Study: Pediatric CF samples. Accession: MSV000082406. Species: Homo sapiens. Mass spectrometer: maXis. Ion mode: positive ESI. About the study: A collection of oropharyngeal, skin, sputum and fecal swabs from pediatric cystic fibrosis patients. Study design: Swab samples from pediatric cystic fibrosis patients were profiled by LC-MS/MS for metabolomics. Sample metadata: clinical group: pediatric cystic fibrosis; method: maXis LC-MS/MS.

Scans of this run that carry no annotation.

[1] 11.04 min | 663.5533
m/z: 123.0416 135.1155 137.1319 193.1487 199.1458 209.1107 225.1651 233.0697 263.1628 283.2527 283.3356 310.2971 311.2917 312.2911 317.1639 319.1952 325.1806 365.1350 367.1100 369.1948 370.7978 383.2246 626.4506 643.4979 660.4797 661.4736 661.5460 663.5495
I: 7 6 6 5 8 6 7 6 5 11 6 6 44 22 6 6 8 23 6 6 5 6 5 7 8 6 9 100

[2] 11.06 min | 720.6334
m/z: 227.2310 283.2604 284.2623 285.2664 307.2607 308.2675 309.2756 323.2575 717.5059 718.5930
I: 3 100 18 2 17 4 5 3 3 2

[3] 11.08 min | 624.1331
m/z: 115.0714 117.0858 118.0880 157.1006 157.1177 175.1297 177.1195 186.1237 211.0900 233.1708 289.2105 313.1945 322.1980 331.2207 389.2504 409.2671 429.2726 445.2686 447.2923 448.2981 467.3101 496.3296 505.3336 561.3549 563.3721 564.3798 621.4266 621.5505
I: 36 97 26 22 25 71 25 19 32 54 24 29 19 22 100 32 20 25 50 29 19 24 41 21 71 23 60 34

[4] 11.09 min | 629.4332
m/z: 117.0850 175.1290 176.1305 233.1693 283.2604 284.2603 291.2130 313.1972 351.2198 389.2474 409.2671 437.2716 438.7835 445.2674 447.2833 467.3077 467.8046 496.3292 505.3307 563.3724 564.3738 621.4113 622.4274 626.4734 627.4099 627.4637 627.5013 629.4340
I: 16 11 10 33 100 11 12 23 15 45 24 16 13 10 34 14 14 16 22 27 11 21 12 12 11 12 20 60

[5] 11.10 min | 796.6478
m/z: 117.0851 133.0845 157.1164 175.1289 177.1101 215.1635 217.0512 227.1990 227.2340 228.2011 233.1671 247.2021 251.1563 271.2578 283.2607 310.2876 409.2769 447.3000 492.8496 505.3313 616.4583 621.4119 679.4421 738.4922 793.5434 793.5892 793.6283 796.6375
I: 6 5 7 5 5 4 4 100 7 20 12 4 4 5 22 4 4 6 4 4 6 9 8 6 5 4 5 62

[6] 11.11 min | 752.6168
m/z: 95.0474 121.0983 183.1753 216.9153 227.1252 227.1974 228.2036 269.2374 283.2657 293.2069 294.2047 309.2754 310.2843 311.2961 312.2852 337.1000 365.1318 387.2467 426.4008 445.2808 449.3484 458.3698 469.2920 520.8183 749.5516 750.5625 750.6046 752.6067
I: 3 2 3 3 3 100 17 2 3 3 2 3 3 5 2 2 4 3 2 3 2 2 3 2 2 2 4 44

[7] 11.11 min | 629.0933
m/z: 117.0856 175.1283 233.1706 283.2604 307.2616 313.1988 331.2073 380.2444 380.7403 387.2272 389.2476 409.2629 438.2891 438.7851 447.2911 448.2952 467.3037 467.8159 496.3310 503.3167 505.3302 506.3302 563.3764 564.3792 621.4164 622.4198 627.4623 629.0926
I: 26 18 16 57 18 26 13 10 10 14 40 17 12 13 38 24 12 10 10 9 31 21 27 12 27 17 13 100

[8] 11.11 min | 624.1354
m/z: 99.0779 115.0694 117.0864 157.1216 175.1287 186.1211 211.0905 215.1389 233.1715 291.2203 313.1989 331.2104 349.2572 389.2492 390.2630 425.3142 438.2859 445.2750 447.2891 467.3160 488.3269 503.3196 505.3357 506.3356 561.3580 563.3721 619.4013 621.4226
I: 15 29 42 29 72 17 47 14 55 25 14 18 16 60 16 21 27 13 100 18 15 17 49 14 14 52 15 52

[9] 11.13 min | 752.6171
m/z: 93.0644 111.1122 125.1285 161.1293 189.1576 203.0472 213.1494 227.1978 228.1997 283.1733 283.2595 305.1690 311.2902 312.2957 397.3029 467.3482 479.3741 539.4449 563.3746 569.4518 586.4376 597.4820 748.5861 748.6545 749.5815 750.6154 750.6640 752.6115
I: 3 3 3 3 3 3 4 100 13 6 11 3 8 9 3 4 4 3 3 3 3 3 4 4 8 4 3 78

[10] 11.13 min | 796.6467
m/z: 115.0729 117.0880 118.0890 133.0860 149.1292 153.0968 175.1321 226.9554 227.1990 228.2020 229.1969 233.1730 277.1203 283.2613 284.2698 291.1958 317.8895 359.2677 389.2558 447.2845 496.3301 505.3367 544.3359 563.3817 568.4515 621.4212 794.6407 796.6377
I: 5 7 3 5 4 3 8 3 100 21 3 10 3 9 3 4 3 3 5 5 3 7 3 5 3 5 4 42

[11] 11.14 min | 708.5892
m/z: 133.0887 135.1140 202.1639 211.1279 226.9480 227.1976 228.2030 251.1251 274.3430 279.1630 283.2639 311.2894 312.2905 337.1359 355.3228 365.1333 365.1943 366.1381 367.1346 401.2726 421.3033 427.2926 514.3398 645.4497 705.4623 705.5185 705.5997 708.5853
I: 5 4 4 3 4 100 13 3 4 4 4 7 6 4 4 82 6 21 14 4 3 4 4 3 4 4 4 96

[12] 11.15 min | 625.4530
m/z: 99.0758 115.0734 117.0862 157.0981 157.1189 175.1293 186.1202 215.1423 233.1711 273.1852 291.2164 313.1973 331.2104 389.2468 409.2626 425.3116 445.2745 447.2908 448.2972 503.3152 505.3328 561.3555 563.3759 564.3786 621.4138 622.4290 623.4604 623.5024
I: 16 21 73 16 38 76 36 19 79 17 26 32 26 64 24 19 20 100 23 30 63 18 68 25 69 16 45 36

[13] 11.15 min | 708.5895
m/z: 117.0833 133.0826 147.1126 163.1064 177.1129 221.1157 227.1974 227.2784 228.1996 231.1656 240.1518 243.0970 310.2788 311.2898 312.2967 337.0999 365.1335 366.1393 367.1445 377.2372 397.3892 427.2652 441.3119 524.3856 628.7593 706.4922 706.5690 708.5842
I: 3 6 3 4 4 5 94 5 16 4 3 4 6 8 9 6 100 15 5 3 4 5 4 3 4 5 5 86

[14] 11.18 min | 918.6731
m/z: 99.0823 115.0698 117.0882 157.1167 175.1219 215.1415 233.1710 282.7070 291.2222 309.2290 331.2360 349.2579 407.3002 425.3097 445.2312 465.3413 505.3294 598.4482 616.4739 623.4261 677.4355 733.5477 914.6352 915.1252 915.7468 916.6351 916.6991 917.1263
I: 29 31 100 91 48 58 87 38 66 31 55 41 44 36 49 41 31 30 31 35 37 30 35 34 37 73 42 86

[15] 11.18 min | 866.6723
m/z: 115.0725 121.0945 128.0792 129.0650 139.1133 155.1077 173.1357 191.1006 209.1163 226.9507 283.2654 284.2534 286.1774 287.2579 297.2747 309.2823 310.2749 333.1997 337.1040 591.3226 725.4962 727.5978 800.6803 801.5970 842.2361 863.6507 864.6714 866.6705
I: 12 7 7 7 7 7 9 6 7 11 14 7 6 7 11 19 10 10 14 7 6 7 7 15 7 17 18 100

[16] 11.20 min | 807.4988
m/z: 283.2592 337.1010 338.1064 381.2611 493.3830 494.3866 495.3944
I: 3 32 4 4 100 33 5

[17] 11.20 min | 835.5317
m/z: 309.2755 310.2810 365.1338 366.1382 367.1371 381.2617 493.3832 494.3882 495.3857 831.6843 833.6840
I: 6 4 68 13 5 4 100 32 3 2 2

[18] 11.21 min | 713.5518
m/z: 109.0940 123.1198 124.0813 135.1166 143.0678 227.1627 227.1995 228.2002 233.0737 280.2773 283.2667 305.2445 308.2549 309.1784 323.2526 367.1561 412.4100 431.2732 442.1512 533.3414 645.4395 709.5310 709.5677 710.5316 710.6036 711.5410 711.7426 713.5493
I: 4 4 4 3 4 4 23 5 5 4 5 4 4 4 14 4 6 6 4 4 8 4 6 7 18 15 6 100

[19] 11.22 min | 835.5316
m/z: 175.1367 291.2123 309.2763 365.1345 366.1382 381.2650 493.3859 494.3866 495.3862 795.5424 833.5817 833.6941
I: 2 3 6 86 12 5 100 28 2 2 3 3

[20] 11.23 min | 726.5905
m/z: 135.1131 219.0917 233.1719 247.0871 248.1549 262.2498 263.2504 271.2012 280.2695 283.2648 284.2661 315.1509 317.2014 328.2816 383.3578 443.3327 445.2592 546.5187 665.4344 706.6323 708.5623 709.5771 722.5892 723.4764 723.5692 724.5071 724.5745 726.5917
I: 5 3 4 3 3 67 5 4 5 3 3 3 3 3 4 3 3 8 3 4 4 3 3 3 26 3 12 100

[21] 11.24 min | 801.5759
m/z: 115.0701 117.0863 157.1178 160.1460 166.1238 175.1276 186.1237 215.1407 227.1969 233.1712 234.1746 283.2603 313.2021 389.2534 407.2802 447.2914 493.4013 497.3252 563.3690 564.3752 583.8866 734.6620 737.4897 797.6436 798.5955 798.6449 799.5804 799.6335
I: 42 100 36 16 24 60 39 19 20 62 21 18 18 31 16 40 19 16 24 17 16 17 23 43 20 37 29 34

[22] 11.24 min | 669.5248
m/z: 89.0561 145.0974 217.0454 228.2006 231.2064 242.1541 279.2265 323.2487 325.1951 326.2080 329.1838 365.1324 366.1294 383.2222 385.1960 385.2296 387.2100 387.2491 399.3130 599.4538 600.4682 602.4587 619.5989 665.5598 666.5750 667.5001 667.5493 669.5272
I: 4 3 3 7 3 3 4 10 17 3 3 19 3 5 3 4 6 10 3 5 3 3 3 3 17 7 12 100

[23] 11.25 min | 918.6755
m/z: 101.0928 117.0873 157.1171 159.1358 175.1310 206.1360 233.1190 233.1765 251.1852 273.1980 291.2148 349.2613 407.2908 445.2328 506.3362 571.4059 589.9576 662.4544 674.5082 852.6090 915.1434 915.6561 915.7046 915.7617 916.6287 916.6827 917.1203 918.6631
I: 28 55 100 55 37 46 37 87 52 37 95 58 46 57 26 28 27 35 37 32 28 44 46 26 68 75 60 79

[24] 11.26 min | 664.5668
m/z: 95.0805 97.0933 133.0918 135.1116 163.0685 191.1348 227.1979 227.2598 228.2005 229.1604 283.2648 310.2815 311.1830 312.2937 325.1966 326.2032 336.1829 343.2291 365.1342 384.2253 525.3619 600.4613 661.4745 662.4435 662.5015 662.5402
I: 2 2 2 3 2 2 100 3 15 2 2 3 2 7 7 2 2 3 13 4 3 3 8 3 3 5

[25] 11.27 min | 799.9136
m/z: 115.0722 117.0880 157.1197 175.1301 176.1325 215.1371 227.1994 228.2004 233.1730 234.1757 267.1739 273.1844 291.2150 315.2525 349.2599 389.2476 447.3415 467.2985 467.8107 496.8424 505.3360 737.4998 790.5951 795.5435 796.6392 797.5559 797.6027 797.6508
I: 34 72 32 55 25 20 100 21 44 29 23 21 30 22 23 26 19 19 20 31 27 23 24 52 82 29 40 67

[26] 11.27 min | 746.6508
m/z: 177.1098 309.2768 310.2788 311.2853 351.2229 371.2449 380.2439 389.2490 397.3812 409.7639 438.2845 438.7892 439.7894 447.2928 448.2836 467.3027 488.3262 496.3259 506.3462 525.3452 583.3887 612.4175 621.4196 679.4557 737.5042 743.5485 744.8433 746.6445
I: 4 100 22 9 8 4 4 10 6 8 14 12 4 5 6 7 5 8 4 8 6 4 6 5 14 5 33 5

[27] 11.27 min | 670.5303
m/z: 107.0930 127.0747 191.1024 221.1355 223.1684 261.1417 283.2592 309.2776 323.2559 324.2571 325.1954 329.8722 343.2142 343.2545 360.1928 361.2112 365.1322 383.2041 385.1923 387.1711 387.2501 599.4550 600.4603 667.4967 667.5512 668.5039 668.6098 670.5297
I: 9 9 7 7 7 9 19 8 50 11 20 10 8 9 8 7 25 9 11 7 32 20 10 14 16 11 8 100

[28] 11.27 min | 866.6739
m/z: 111.0396 117.0886 123.1157 151.1101 155.1369 163.1030 195.1231 220.1732 237.1127 257.1309 275.1234 283.2667 284.2652 289.1373 309.1816 319.2914 326.2314 372.2623 383.2129 429.3636 474.3205 549.4737 583.3020 624.5053 862.5895 863.6716 864.6782 866.6635
I: 8 23 8 7 7 7 6 7 7 7 7 10 12 8 7 7 7 7 7 9 7 7 8 7 8 18 13 100

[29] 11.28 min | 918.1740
m/z: 117.0889 166.1224 175.1221 195.1459 204.1567 215.1383 233.1717 273.1865 291.2101 302.7124 360.2502 365.1380 395.7975 429.2803 445.2403 447.3085 483.3654 503.3092 558.3826 621.4434 679.4662 737.5011 853.6030 914.6451 914.7059 915.6274 915.6754 916.6175
I: 98 39 38 46 37 37 100 58 67 35 45 34 37 44 40 36 46 45 43 35 45 37 48 94 46 61 79 48

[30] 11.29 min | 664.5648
m/z: 109.0971 114.1368 115.0771 157.1033 165.0834 167.1041 183.1763 222.1104 226.9479 227.1976 228.1999 310.2783 311.2923 312.2936 325.2025 343.2147 365.1379 399.3064 516.3507 593.4771 599.4612 621.4844 642.9385 661.4377 661.4807 661.5366 662.4853 662.5240
I: 5 3 3 2 3 3 2 3 5 100 14 3 7 4 3 3 12 2 3 2 5 3 3 3 5 3 5 7

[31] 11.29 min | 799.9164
m/z: 99.0771 117.0871 137.1016 157.1225 175.1298 176.1330 197.1121 227.1948 233.1721 244.1614 324.2282 337.0999 408.3247 409.2543 409.7671 447.2923 448.2968 505.3348 554.3751 554.8713 563.3826 621.4194 674.4985 679.4583 796.5508 796.6424 797.6152 797.6595
I: 31 30 18 18 29 15 23 31 100 20 15 24 14 18 18 14 14 33 14 14 26 30 22 33 19 61 22 49

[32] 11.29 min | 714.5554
m/z: 123.1118 133.0803 143.0678 152.1130 153.0538 175.1626 219.2052 227.1972 228.2013 228.2561 250.1906 265.2542 307.2635 309.2801 323.2534 324.2667 399.2278 417.2277 424.3307 427.2335 429.3273 443.3463 646.5425 710.6023 711.5215 711.5725 711.8004 714.5583
I: 12 9 7 8 8 7 7 7 15 6 8 7 14 11 11 10 7 10 7 8 7 10 7 7 11 19 8 100

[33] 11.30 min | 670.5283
m/z: 177.1602 227.1973 233.1149 283.2599 285.2095 319.1882 323.2570 324.2632 325.1965 337.1221 365.1344 366.1404 369.2209 383.2313 385.2323 387.2164 387.2455 388.2600 389.2217 416.2616 472.4230 502.4026 599.4551 652.5778 667.4848 667.5319 668.5029 670.5295
I: 11 8 6 11 6 7 20 8 27 6 28 11 6 10 17 6 17 9 6 9 6 6 11 6 11 7 10 100

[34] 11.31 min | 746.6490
m/z: 157.1186 175.1349 309.2766 310.2766 311.2897 371.2371 380.2417 389.2457 409.2711 409.7729 438.2834 438.7914 447.2842 465.3665 467.3077 496.3370 496.8310 505.3339 506.3411 525.8518 554.3720 563.3698 583.3895 611.3988 679.4619 737.4996 744.8442 746.6519
I: 6 7 100 16 12 9 12 7 10 6 6 8 13 5 9 11 8 9 7 10 8 8 6 6 10 12 36 12

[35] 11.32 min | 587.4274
m/z: 85.0961 105.0661 135.1044 149.0981 152.9923 153.1216 157.0984 167.1073 188.1407 198.1142 261.1463 263.9579 283.2607 284.2686 293.1321 300.1525 319.2710 333.2136 334.2139 337.1112 365.1302 367.3354 382.9864 457.3343 465.3918 584.4230 585.4429 587.4235
I: 6 7 5 8 6 6 6 9 5 5 9 5 42 14 6 5 5 6 6 10 5 5 5 7 5 6 15 100

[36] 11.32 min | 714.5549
m/z: 177.1620 179.1082 179.1800 187.1510 209.1474 216.9156 228.2002 243.1691 277.2131 283.2584 293.2000 309.2675 317.2118 323.2501 343.2500 345.2508 369.2558 401.2294 429.2682 444.3419 629.4339 643.4755 710.5834 710.6298 711.5393 711.6110 712.5191 714.5599
I: 10 8 8 8 9 8 12 10 9 23 10 11 10 22 10 8 9 14 8 8 9 13 17 9 14 15 14 100

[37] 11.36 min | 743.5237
m/z: 99.0778 115.0700 117.0874 157.1181 175.1292 186.1211 215.1439 233.1729 234.1739 244.1628 273.1853 291.2143 309.2763 389.2473 390.2492 409.2625 409.7652 438.2841 447.2898 448.2975 467.3074 505.3283 563.3782 621.4207 679.4573 737.5018 740.5864 741.5861
I: 25 25 87 55 100 21 27 90 22 34 25 28 89 44 20 22 22 25 45 20 22 35 37 43 63 41 20 23

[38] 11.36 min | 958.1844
m/z: 117.0883 151.0711 157.1195 159.1355 175.1248 185.1132 186.1212 215.1389 233.1866 235.1561 262.1922 264.1789 293.2053 301.1969 311.2084 349.2564 445.2571 466.3421 483.3511 621.4052 677.4377 791.6187 853.5875 954.7076 955.1899 955.7264 956.2042 958.1777
I: 14 10 25 27 14 11 10 17 11 10 9 8 10 14 8 22 13 9 16 11 9 8 9 11 14 19 11 100

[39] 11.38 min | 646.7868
m/z: 157.1188 175.1303 227.8122 233.0716 233.1709 313.1908 331.2242 337.1033 351.2211 363.2646 387.2379 389.2460 425.3193 438.3002 447.2913 467.3039 497.3313 503.3076 505.3354 561.3599 563.3763 603.4418 617.3893 619.3873 632.4337 643.4520 643.4883 644.4893
I: 14 21 7 7 26 7 7 100 9 11 9 13 7 8 18 9 8 7 10 12 18 8 9 8 8 9 9 27

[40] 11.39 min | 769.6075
m/z: 133.0795 151.1088 175.1147 177.0883 199.1488 216.0886 227.1193 264.2019 269.1617 283.2648 305.1361 365.1517 377.3228 430.2786 439.3477 484.2830 487.2924 545.3440 613.4686 667.4280 704.6196 744.8459 745.1849 765.5135 765.6425 766.6345 767.5967 769.6124
I: 7 15 10 8 7 7 8 9 7 17 8 9 8 8 8 7 19 7 11 7 13 11 9 7 14 11 33 100

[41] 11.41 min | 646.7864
m/z: 99.0742 115.0720 117.0869 157.1179 175.1298 206.1348 233.1628 331.2125 337.1015 364.2691 379.2324 387.2301 389.2503 390.2554 408.2766 409.2646 445.2833 447.2858 448.2891 503.3154 506.3317 554.3711 561.3641 563.3763 621.4136 622.4231 643.4746 644.4792
I: 11 19 26 22 47 9 11 9 100 9 9 21 12 14 9 15 13 36 16 24 10 10 26 36 32 9 9 24

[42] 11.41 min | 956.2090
m/z: 101.0927 115.0718 117.0874 133.0846 157.1196 159.1348 175.1281 176.1348 215.1394 215.1661 233.1712 262.1866 264.1812 273.1819 291.2125 293.2027 309.2250 322.7210 328.7411 407.2934 447.2928 563.3676 679.4592 790.5894 853.5812 953.7072 954.6823 956.2080
I: 32 24 37 27 63 48 100 29 42 26 86 33 25 33 32 27 27 24 38 36 31 42 44 30 26 41 29 93

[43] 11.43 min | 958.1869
m/z: 99.0754 100.0784 117.0850 118.0922 157.1190 175.1308 186.1237 217.1743 233.1699 244.1622 264.1865 290.7234 291.2168 302.2044 302.7062 357.7684 407.2981 621.4146 679.4679 735.4846 738.4996 853.5842 854.5889 954.7106 955.2162 955.7139 956.2159 958.1868
I: 19 13 33 20 43 62 17 14 42 13 13 20 23 29 15 15 14 17 15 17 16 15 15 25 13 32 36 100

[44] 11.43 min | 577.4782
m/z: 101.0176 109.0965 111.1114 133.0962 139.0770 144.0932 151.0860 166.0956 181.0811 183.0959 190.1671 203.1425 227.1983 228.1999 229.2135 261.1071 267.1525 283.2625 291.1576 311.2625 319.2232 320.2184 321.2349 337.1034 365.1328 575.3760 575.4630 577.4792
I: 9 7 9 11 7 9 8 7 18 11 9 9 100 37 7 16 7 8 8 7 30 13 9 22 32 10 61 94

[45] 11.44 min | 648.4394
m/z: 117.0860 157.1169 186.1192 233.1739 283.2553 331.2041 337.1024 338.1049 389.2554 445.2781 447.2914 448.3033 466.2979 503.3130 506.3426 524.3551 545.3605 563.3749 621.4097 645.4969 646.5369 648.4442
I: 2 3 4 4 2 2 100 7 7 2 5 3 2 2 2 2 3 4 4 5 3 11

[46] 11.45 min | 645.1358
m/z: 99.0750 115.0712 117.0861 175.1311 186.1201 206.1365 233.1723 234.1767 291.2152 313.1978 329.1939 331.2023 367.2710 380.2473 387.2352 389.2447 390.2514 429.2847 438.2867 445.2745 447.2892 467.3023 496.8277 503.3221 505.3326 563.3777 621.4153 643.4755
I: 22 26 59 81 60 28 100 18 42 18 20 22 21 16 31 42 31 23 21 24 70 32 17 25 65 33 60 63

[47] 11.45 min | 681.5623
m/z: 157.0803 233.0728 267.1571 279.1549 283.2603 284.2641 297.1659 337.1006 338.1035 339.1216 344.2399 361.2390 365.1341 366.1373 401.2267 679.4833 679.5358 681.5645
I: 2 2 2 4 5 6 4 36 9 2 2 5 100 22 10 2 10 76

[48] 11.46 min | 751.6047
m/z: 83.0822 87.0490 123.1216 133.0934 149.0959 217.1935 227.2007 295.2004 309.2788 310.2799 311.2882 337.1054 401.2354 445.2241 447.3745 465.3717 471.3039 481.3607 507.3568 543.0375 570.4779 625.4699 694.4937 707.5988 747.5878 748.5638 749.6125 751.6091
I: 4 5 3 4 4 4 15 4 12 6 10 5 4 5 3 3 5 6 3 4 3 8 3 5 4 4 5 100

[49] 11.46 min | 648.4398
m/z: 115.0715 117.0865 175.1334 186.1206 215.1395 233.1731 244.1658 283.2672 291.2141 313.1992 337.1024 338.1058 371.2338 389.2525 390.2540 409.2619 438.2849 445.2827 447.2918 503.3251 505.3309 506.3264 563.3806 564.3774 603.4111 621.4184 622.4200 648.4421
I: 3 3 4 5 2 4 3 2 3 4 100 7 4 8 2 4 4 3 9 2 6 3 5 3 2 6 3 14

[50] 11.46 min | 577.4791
m/z: 137.0832 147.1098 161.1450 162.0959 165.0689 165.0878 210.1357 227.1961 228.2040 245.2223 255.2393 256.1318 259.1591 261.1550 262.1127 263.1189 269.2558 283.2715 292.1857 319.2198 337.1017 338.1071 365.1304 366.1430 574.4395 575.3631 575.4638 577.4788
I: 6 6 6 5 7 6 5 100 24 4 6 7 6 6 6 11 5 5 6 13 17 5 7 5 5 4 32 41

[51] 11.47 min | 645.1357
m/z: 99.0748 115.0723 117.0867 118.0907 157.1189 175.1293 186.1234 215.1425 233.1715 244.1631 291.2156 331.2042 380.2466 387.2318 389.2499 429.2792 438.2851 445.2758 447.2904 448.2984 467.3123 503.3177 505.3356 561.3582 563.3760 621.4173 622.4225 643.4810
I: 16 49 100 17 42 94 25 24 44 17 28 14 21 14 55 13 14 24 51 19 29 15 45 17 44 53 19 25
